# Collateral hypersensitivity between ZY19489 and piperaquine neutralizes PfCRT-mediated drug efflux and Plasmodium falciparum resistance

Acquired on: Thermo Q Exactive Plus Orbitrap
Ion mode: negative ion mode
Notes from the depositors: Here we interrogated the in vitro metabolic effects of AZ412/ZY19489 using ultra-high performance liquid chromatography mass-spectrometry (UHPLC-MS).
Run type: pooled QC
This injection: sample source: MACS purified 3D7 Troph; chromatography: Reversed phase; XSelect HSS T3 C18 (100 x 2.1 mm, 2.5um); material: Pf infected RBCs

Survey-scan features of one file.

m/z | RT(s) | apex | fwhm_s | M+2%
127.001 | 94 | 9.0e4 | 71 | -
323.078 | 95 | 2.1e5 | 10 | -
281.031 | 95 | 6.9e4 | 12 | -
243.083 | 96 | 2.0e5 | 10 | -
425.147 | 96 | 7.0e4 | 9 | -
225.114 | 100 | 6.7e4 | 9 | -
225.114 | 112 | 7.6e4 | 6 | -
202.988 | 113 | 1.5e5 | 116 | -
225.098 | 114 | 5.9e4 | 30 | -
225.114 | 115 | 9.2e4 | 5 | -
239.129 | 119 | 1.5e5 | 35 | -
225.114 | 122 | 8.1e4 | 4 | -
225.114 | 126 | 7.9e4 | 6 | -
148.044 | 128 | 6.0e5 | 11 | 5
219.143 | 128 | 8.3e4 | 123 | -
168.067 | 131 | 6.5e4 | 20 | -
134.047 | 133 | 3.5e5 | 355 | -
141.056 | 133 | 2.4e5 | 377 | -
225.114 | 135 | 7.8e4 | 9 | -
217.003 | 141 | 5.3e5 | 122 | -
239.129 | 142 | 1.5e5 | 23 | -
387.118 | 147 | 7.5e4 | 21 | -
225.114 | 151 | 8.1e4 | 7 | -
248.187 | 154 | 1.3e5 | 233 | -
225.114 | 154 | 9.0e4 | 11 | -
198.075 | 159 | 7.1e4 | 12 | -
300.128 | 161 | 8.7e4 | 104 | -
212.091 | 161 | 1.4e5 | 12 | -
225.114 | 169 | 7.7e4 | 13 | -
226.076 | 174 | 1.2e5 | 12 | -
225.114 | 183 | 7.9e4 | 7 | -
116.929 | 186 | 6.4e5 | 73 | -
239.129 | 186 | 1.5e5 | 23 | -
117.929 | 186 | 8.1e4 | 311 | -
225.114 | 190 | 7.9e4 | 10 | -
225.114 | 197 | 6.8e4 | 2 | -
225.114 | 199 | 7.7e4 | 6 | -
239.033 | 206 | 6.6e4 | 11 | -
239.129 | 207 | 1.5e5 | 20 | -
214.034 | 210 | 6.3e4 | 10 | -
225.114 | 211 | 8.3e4 | 24 | -
116.929 | 213 | 6.0e5 | 108 | -
244.014 | 213 | 1.2e5 | 20 | -
183.971 | 214 | 7.0e4 | 8 | -
128.036 | 215 | 3.9e5 | 12 | -
160.936 | 216 | 4.0e5 | 118 | -
102.056 | 216 | 2.6e5 | 13 | -
293.100 | 216 | 2.4e5 | 8 | -
245.971 | 216 | 1.6e5 | 9 | -
478.100 | 216 | 6.3e4 | 10 | -
331.047 | 216 | 1.4e5 | 13 | -
159.939 | 217 | 1.1e5 | 107 | -
146.059 | 217 | 8.7e4 | 6 | -
146.034 | 217 | 6.5e4 | 5 | -
337.064 | 218 | 7.8e4 | 14 | -
168.028 | 219 | 9.3e4 | 20 | -
146.050 | 219 | 8.9e4 | 8 | -
228.049 | 220 | 1.6e5 | 20 | -
219.143 | 229 | 6.8e4 | 205 | -
225.114 | 232 | 6.9e4 | 6 | -
229.083 | 232 | 2.2e5 | 11 | -
225.114 | 244 | 7.2e4 | 7 | -
225.114 | 249 | 7.7e4 | 9 | -
239.129 | 249 | 1.6e5 | 25 | -
137.041 | 251 | 5.5e5 | 14 | -
239.129 | 251 | 1.3e5 | 3 | -
214.034 | 251 | 9.9e4 | 17 | -
287.050 | 251 | 6.9e4 | 9 | -
239.129 | 255 | 1.5e5 | 4 | -
225.114 | 262 | 7.5e4 | 11 | -
239.129 | 263 | 1.4e5 | 6 | -
225.114 | 280 | 7.1e4 | 8 | -
239.129 | 282 | 1.4e5 | 10 | -
280.141 | 302 | 9.1e4 | 19 | -
220.119 | 303 | 7.1e4 | 28 | -
225.114 | 310 | 7.3e4 | 30 | -
239.129 | 317 | 1.6e5 | 62 | -
116.929 | 323 | 5.0e5 | 43 | -
241.012 | 324 | 6.7e4 | 15 | -
225.114 | 330 | 7.0e4 | 40 | -
239.129 | 360 | 1.5e5 | 13 | -
239.129 | 368 | 1.2e5 | 16 | -
195.051 | 380 | 4.3e5 | 12 | -
425.082 | 381 | 1.7e5 | 10 | 11
116.929 | 386 | 5.3e5 | 52 | -
246.075 | 395 | 9.8e4 | 7 | -
547.122 | 396 | 7.9e4 | 10 | -
260.060 | 396 | 7.0e4 | 8 | -
425.082 | 401 | 2.6e5 | 6 | 8
179.056 | 401 | 6.3e4 | 6 | -
158.939 | 401 | 7.5e4 | 88 | -
267.074 | 404 | 9.1e4 | 6 | -
135.030 | 405 | 7.7e4 | 6 | -
116.929 | 408 | 5.2e5 | 12 | -
232.976 | 408 | 6.5e4 | 59 | -
467.036 | 414 | 6.1e4 | 8 | -
247.094 | 425 | 3.8e5 | 8 | -
202.988 | 425 | 1.8e5 | 177 | -
249.979 | 426 | 1.4e5 | 70 | -
206.086 | 426 | 7.6e4 | 4 | -
245.044 | 427 | 1.0e5 | 7 | -
383.115 | 428 | 1.2e5 | 6 | -
234.976 | 428 | 7.3e4 | 61 | -
127.001 | 430 | 8.9e4 | 38 | -
223.020 | 430 | 6.0e4 | 35 | -
155.002 | 430 | 5.6e5 | 73 | -
291.989 | 430 | 8.9e4 | 35 | -
105.017 | 430 | 8.5e4 | 26 | -
89.024 | 432 | 2.8e5 | 77 | -
211.002 | 433 | 1.4e5 | 7 | -
164.957 | 433 | 1.0e5 | 4 | -
174.947 | 434 | 5.6e5 | 25 | -
254.959 | 434 | 1.6e5 | 6 | -
292.916 | 435 | 1.0e5 | 4 | -
130.944 | 435 | 2.0e5 | 7 | -
269.924 | 435 | 6.4e4 | 11 | -
194.941 | 436 | 1.3e5 | 11 | -
197.895 | 436 | 9.3e4 | 12 | -
194.974 | 437 | 6.5e4 | 2 | -
194.967 | 438 | 1.1e5 | 6 | -
706.815 | 438 | 7.4e4 | 11 | -
156.991 | 438 | 1.2e5 | 5 | -
496.864 | 439 | 4.0e5 | 11 | -
624.802 | 439 | 7.9e4 | 13 | -
161.914 | 439 | 7.3e4 | 13 | -
132.946 | 439 | 6.7e4 | 16 | -
397.890 | 439 | 6.3e4 | 13 | -
196.895 | 439 | 6.9e5 | 14 | -
116.929 | 439 | 6.7e5 | 36 | -
398.887 | 439 | 2.7e5 | 12 | -
684.833 | 439 | 2.4e5 | 8 | -
139.980 | 439 | 2.3e5 | 17 | -
130.944 | 439 | 2.0e5 | 4 | -
100.934 | 439 | 2.0e5 | 23 | -
220.943 | 439 | 1.5e5 | 14 | -
608.837 | 439 | 1.4e5 | 12 | -
158.926 | 439 | 1.4e5 | 9 | -
195.951 | 439 | 1.1e5 | 10 | -
594.841 | 439 | 6.7e4 | 9 | -
130.087 | 440 | 2.4e5 | 4 | -
512.824 | 441 | 6.1e4 | 8 | -
159.965 | 441 | 3.6e5 | 12 | -
194.953 | 441 | 1.2e5 | 8 | -
495.867 | 441 | 1.2e5 | 11 | -
194.927 | 441 | 1.1e5 | 4 | -
194.939 | 441 | 6.3e4 | 9 | -
96.976 | 442 | 1.4e5 | 2 | -
96.960 | 442 | 1.1e5 | 8 | -
96.995 | 442 | 7.8e4 | 8 | -
122.966 | 442 | 1.0e5 | 14 | -
510.860 | 443 | 2.3e5 | 14 | -
526.825 | 445 | 7.2e4 | 16 | -
412.883 | 446 | 4.6e5 | 16 | -
314.906 | 446 | 4.2e5 | 12 | -
330.871 | 446 | 8.7e4 | 11 | -
428.848 | 446 | 7.1e4 | 17 | -
231.135 | 448 | 9.4e4 | 6 | -
216.929 | 448 | 5.1e5 | 12 | -
292.916 | 448 | 1.2e5 | 9 | -
217.003 | 449 | 4.5e5 | 5 | -
198.918 | 449 | 5.9e4 | 12 | -
172.098 | 450 | 3.1e5 | 17 | -
232.119 | 450 | 1.9e5 | 13 | -
454.977 | 450 | 2.1e5 | 6 | -
204.124 | 450 | 9.6e4 | 13 | -
378.982 | 451 | 6.2e4 | 6 | -
178.973 | 452 | 5.0e5 | 13 | -
254.959 | 452 | 1.9e5 | 11 | -
217.003 | 453 | 5.8e5 | 6 | -
304.231 | 453 | 1.1e5 | 9 | -
202.988 | 453 | 9.2e4 | 8 | -
193.036 | 453 | 8.2e4 | 11 | -
155.002 | 454 | 4.0e5 | 18 | -
150.056 | 454 | 1.1e5 | 12 | -
164.957 | 454 | 9.8e4 | 16 | -
115.921 | 454 | 8.5e4 | 51 | -
304.116 | 455 | 7.9e4 | 5 | -
172.135 | 455 | 6.8e4 | 6 | -
179.015 | 455 | 5.8e4 | 7 | -
289.214 | 456 | 2.0e5 | 6 | -
310.203 | 456 | 1.3e5 | 5 | -
429.059 | 456 | 1.9e5 | 7 | -
153.016 | 457 | 5.7e5 | 9 | -
155.011 | 457 | 1.7e5 | 8 | -
151.020 | 457 | 1.5e5 | 8 | -
175.042 | 457 | 1.4e5 | 8 | -
151.023 | 457 | 1.3e5 | 9 | -
109.009 | 457 | 1.2e5 | 7 | -
105.017 | 457 | 1.0e5 | 13 | -
88.040 | 457 | 9.9e4 | 117 | -
344.245 | 457 | 9.8e4 | 14 | -
107.013 | 457 | 7.6e4 | 6 | -
197.023 | 457 | 6.9e4 | 9 | -
152.019 | 458 | 4.2e5 | 9 | -
176.037 | 458 | 1.6e5 | 8 | -
154.015 | 458 | 1.2e5 | 8 | -
345.277 | 458 | 1.1e5 | 6 | -
219.088 | 458 | 1.0e5 | 20 | -
135.027 | 458 | 8.3e4 | 7 | -
105.019 | 458 | 7.2e4 | 20 | -
101.005 | 458 | 6.8e4 | 9 | -
175.098 | 458 | 6.7e4 | 14 | -
196.026 | 458 | 6.4e4 | 8 | -
121.012 | 458 | 6.3e4 | 9 | -
174.957 | 458 | 6.0e4 | 23 | -
239.129 | 458 | 1.3e5 | 77 | -
150.024 | 458 | 1.0e5 | 8 | -
173.026 | 459 | 6.6e4 | 8 | -
127.002 | 460 | 2.0e5 | 7 | -
225.114 | 460 | 5.9e4 | 51 | -
130.088 | 461 | 4.1e5 | 118 | -
134.047 | 461 | 2.9e5 | 135 | -
239.129 | 461 | 1.3e5 | 29 | -
223.020 | 461 | 1.1e5 | 6 | -
272.089 | 461 | 8.7e4 | 5 | -
149.047 | 462 | 6.2e4 | 12 | -
177.041 | 462 | 2.0e5 | 8 | -
116.973 | 462 | 1.1e5 | 5 | -
209.059 | 462 | 6.2e4 | 43 | -
387.011 | 463 | 1.0e5 | 7 | -
156.925 | 463 | 6.6e4 | 18 | -
154.929 | 463 | 2.2e5 | 18 | -
136.892 | 464 | 2.5e5 | 14 | -
135.895 | 464 | 8.5e4 | 14 | -
346.992 | 464 | 7.0e4 | 6 | -
134.944 | 465 | 1.8e5 | 14 | -
146.046 | 465 | 6.2e5 | 5 | -
132.947 | 465 | 4.6e5 | 14 | -
229.012 | 465 | 2.0e5 | 6 | -
201.802 | 465 | 1.3e5 | 14 | -
234.803 | 465 | 1.2e5 | 9 | -
236.800 | 465 | 1.1e5 | 11 | -
231.803 | 465 | 8.7e4 | 8 | -
233.800 | 465 | 7.8e4 | 9 | -
232.802 | 465 | 7.3e4 | 11 | -
234.799 | 465 | 7.3e4 | 7 | -
230.801 | 465 | 7.0e4 | 11 | -
228.804 | 465 | 7.0e4 | 12 | -
180.860 | 465 | 6.0e4 | 11 | -
216.093 | 468 | 6.5e4 | 17 | -
420.227 | 468 | 7.3e4 | 13 | 46
253.102 | 469 | 8.8e4 | 12 | -
204.092 | 470 | 2.2e5 | 12 | -
146.032 | 470 | 8.9e4 | 12 | -
362.168 | 470 | 6.1e4 | 12 | -
201.102 | 471 | 1.7e5 | 12 | -
255.099 | 471 | 9.2e4 | 12 | -
260.155 | 472 | 1.3e5 | 8 | -
144.035 | 472 | 1.3e5 | 12 | -
146.867 | 472 | 9.0e4 | 8 | -
117.020 | 472 | 8.8e4 | 8 | -
272.156 | 472 | 7.9e4 | 15 | 73
364.165 | 472 | 7.9e4 | 12 | -
264.138 | 472 | 9.0e4 | 39 | 38
144.870 | 472 | 8.8e4 | 9 | -
145.051 | 472 | 6.7e4 | 9 | -
116.036 | 474 | 1.0e5 | 104 | -
149.047 | 474 | 5.8e4 | 7 | -
92.928 | 474 | 2.1e5 | 16 | -
94.925 | 474 | 1.5e5 | 16 | -
233.078 | 475 | 6.5e4 | 4 | -
157.026 | 475 | 4.8e5 | 4 | -
113.036 | 475 | 9.6e4 | 4 | -
136.026 | 476 | 2.8e5 | 4 | -
228.965 | 476 | 1.1e5 | 6 | -
252.881 | 476 | 1.1e5 | 6 | -
250.880 | 476 | 6.3e4 | 6 | -
249.881 | 476 | 6.2e4 | 7 | -
268.984 | 476 | 6.0e4 | 6 | -
119.035 | 477 | 2.8e5 | 7 | -
125.001 | 477 | 7.8e4 | 6 | -
149.043 | 477 | 6.4e4 | 5 | -
149.047 | 477 | 6.0e4 | 3 | -
179.034 | 477 | 4.7e5 | 6 | -
186.046 | 477 | 3.7e5 | 4 | -
134.031 | 477 | 2.5e5 | 6 | 14
178.038 | 477 | 2.4e5 | 5 | -
114.025 | 477 | 2.1e5 | 6 | -
181.030 | 477 | 1.8e5 | 5 | -
179.056 | 477 | 1.6e5 | 4 | -
190.053 | 477 | 1.2e5 | 5 | -
180.034 | 477 | 9.4e4 | 5 | -
133.032 | 478 | 4.3e5 | 6 | -
201.038 | 478 | 3.6e5 | 4 | 36
146.983 | 478 | 3.6e5 | 6 | -
148.980 | 478 | 1.2e5 | 6 | -
132.035 | 478 | 1.0e5 | 6 | -
161.024 | 478 | 8.5e4 | 5 | -
189.058 | 478 | 8.1e4 | 4 | -
205.031 | 478 | 7.2e4 | 6 | -
177.039 | 478 | 7.0e4 | 6 | -
171.028 | 478 | 3.9e5 | 6 | 35
202.039 | 478 | 8.8e4 | 6 | -
157.012 | 479 | 1.1e5 | 6 | -
199.038 | 481 | 4.3e5 | 6 | -
116.973 | 482 | 1.3e5 | 22 | -
325.116 | 482 | 7.5e4 | 8 | -
149.047 | 482 | 6.0e4 | 9 | -
164.012 | 484 | 8.9e4 | 5 | -
144.030 | 484 | 3.0e5 | 5 | -
185.994 | 484 | 9.1e4 | 6 | -
210.039 | 484 | 7.5e4 | 6 | -
140.994 | 485 | 8.6e4 | 22 | -
155.011 | 486 | 9.5e4 | 46 | -
154.015 | 488 | 8.1e4 | 39 | -
133.051 | 488 | 8.1e4 | 8 | -
229.012 | 491 | 1.5e5 | 15 | -
149.047 | 492 | 6.1e4 | 72 | -
211.002 | 493 | 1.1e5 | 8 | -
334.034 | 494 | 3.1e5 | 8 | -
135.045 | 504 | 3.7e5 | 99 | -
153.016 | 504 | 3.2e5 | 77 | -
152.019 | 504 | 2.4e5 | 76 | -
178.973 | 504 | 7.2e4 | 57 | -
158.082 | 505 | 9.4e4 | 118 | -
239.078 | 506 | 6.3e4 | 124 | -
225.114 | 506 | 6.1e4 | 69 | -
185.043 | 507 | 7.8e4 | 74 | -
175.098 | 507 | 5.8e4 | 76 | -
177.021 | 508 | 6.2e4 | 28 | -
176.037 | 510 | 1.8e5 | 88 | -
103.040 | 512 | 6.2e5 | 94 | -
151.020 | 513 | 1.2e5 | 71 | -
197.023 | 513 | 8.2e4 | 71 | -
150.024 | 515 | 9.7e4 | 69 | -
133.051 | 516 | 6.0e4 | 10 | -
203.083 | 517 | 5.3e5 | 6 | -
184.002 | 519 | 1.1e5 | 14 | -
328.059 | 523 | 1.7e5 | 7 | -
101.005 | 523 | 7.0e4 | 77 | -
196.026 | 524 | 8.0e4 | 72 | -
105.019 | 524 | 6.3e4 | 83 | -
151.023 | 527 | 1.3e5 | 79 | -
195.027 | 528 | 6.0e4 | 60 | -
175.042 | 530 | 1.6e5 | 69 | -
239.129 | 530 | 1.2e5 | 293 | -
159.066 | 533 | 9.9e4 | 106 | -
209.005 | 533 | 9.6e4 | 84 | -
305.024 | 534 | 6.2e4 | 98 | -
165.039 | 537 | 6.2e4 | 55 | -
127.001 | 538 | 3.7e5 | 86 | -
223.020 | 538 | 1.9e5 | 99 | -
306.193 | 539 | 8.0e4 | 263 | -
194.031 | 542 | 6.0e4 | 62 | -
259.023 | 545 | 7.3e4 | 18 | -
155.002 | 547 | 4.1e5 | 93 | -
322.045 | 547 | 9.8e4 | 14 | -
177.021 | 548 | 7.7e4 | 73 | -
322.188 | 549 | 9.0e4 | 245 | -
147.047 | 550 | 6.3e4 | 62 | -
105.017 | 550 | 2.2e5 | 65 | -
100.934 | 551 | 1.1e5 | 71 | -
130.051 | 552 | 6.7e4 | 14 | -
104.021 | 553 | 1.0e5 | 65 | -
142.020 | 555 | 1.6e5 | 92 | -
140.108 | 557 | 1.1e5 | 197 | -
158.127 | 557 | 3.4e5 | 262 | -
260.187 | 557 | 6.3e4 | 336 | -
112.986 | 558 | 1.8e5 | 94 | -
326.194 | 562 | 5.9e5 | 9 | -
124.984 | 562 | 2.4e5 | 7 | -
245.895 | 562 | 6.6e4 | 8 | -
146.966 | 562 | 6.2e5 | 7 | -
143.992 | 562 | 3.1e5 | 8 | -
243.900 | 562 | 1.9e5 | 9 | -
161.914 | 562 | 8.7e4 | 8 | -
327.197 | 564 | 8.0e4 | 8 | -
171.139 | 567 | 4.8e5 | 301 | -
114.056 | 567 | 2.3e5 | 134 | -
217.003 | 567 | 5.6e5 | 103 | -
116.929 | 567 | 1.9e5 | 236 | -
100.041 | 568 | 1.1e5 | 71 | -
308.209 | 569 | 9.9e4 | 137 | -
280.177 | 570 | 1.2e5 | 170 | -
115.921 | 570 | 6.3e4 | 69 | -
171.103 | 574 | 6.4e5 | 4 | -
171.103 | 581 | 6.3e5 | 5 | -
171.103 | 584 | 6.2e5 | 5 | -
255.234 | 589 | 5.8e5 | 7 | -
662.605 | 592 | 2.7e5 | 7 | -
540.055 | 592 | 2.4e5 | 9 | -
694.130 | 592 | 1.1e5 | 8 | -
993.659 | 592 | 1.1e5 | 6 | -
744.108 | 592 | 9.5e4 | 11 | -
255.234 | 595 | 6.2e5 | 10 | -
226.145 | 601 | 5.0e5 | 18 | -
214.182 | 604 | 4.5e5 | 18 | -
217.004 | 605 | 5.7e5 | 14 | -
214.182 | 611 | 5.4e5 | 7 | -
255.234 | 631 | 6.4e5 | 68 | -
145.051 | 634 | 3.0e5 | 8 | -
323.029 | 653 | 4.6e5 | 8 | -
226.145 | 660 | 5.5e5 | 198 | -
369.023 | 672 | 9.0e4 | 6 | -
362.052 | 673 | 3.3e5 | 6 | -
141.092 | 681 | 4.6e5 | 213 | -
171.067 | 688 | 1.3e5 | 14 | -
145.051 | 689 | 8.7e4 | 10 | -
174.899 | 690 | 1.4e5 | 6 | -
172.901 | 691 | 1.3e5 | 6 | -
